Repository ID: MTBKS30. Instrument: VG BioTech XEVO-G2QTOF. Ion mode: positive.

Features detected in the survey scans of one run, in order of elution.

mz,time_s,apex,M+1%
217.157,307,1.8e2,-
697.289,307,1.2e2,-
721.334,308,4.2e2,-
519.265,308,1.7e2,-
501.314,308,1.6e2,-
205.075,308,3.4e2,-
455.277,308,3.3e2,-
459.228,308,2.9e2,-
427.327,308,2.6e2,-
557.258,308,2.6e2,-
130.008,308,2.1e2,-
708.371,308,2.1e2,-
458.247,308,1.7e2,-
293.203,308,1.6e2,-
553.257,308,1.5e2,-
461.251,308,1.3e2,-
421.273,309,7.1e2,-
705.350,309,6.2e2,-
553.303,309,4.3e2,-
601.245,309,3.0e2,-
273.223,309,3.0e2,-
177.163,309,2.8e2,-
608.306,309,2.6e2,-
889.360,310,4.2e2,-
201.163,310,3.0e2,-
595.249,310,2.9e2,-
158.002,310,2.9e2,-
317.208,310,2.1e2,-
123.113,310,2.0e2,-
381.131,310,1.5e2,-
626.301,311,3.7e2,-
437.264,311,3.1e2,-
224.166,311,2.4e2,-
401.166,311,1.7e2,-
233.191,312,4.5e2,-
606.269,312,2.8e2,-
553.238,312,2.7e2,-
568.249,312,2.1e2,-
251.126,312,2.1e2,-
269.225,314,4.0e2,-
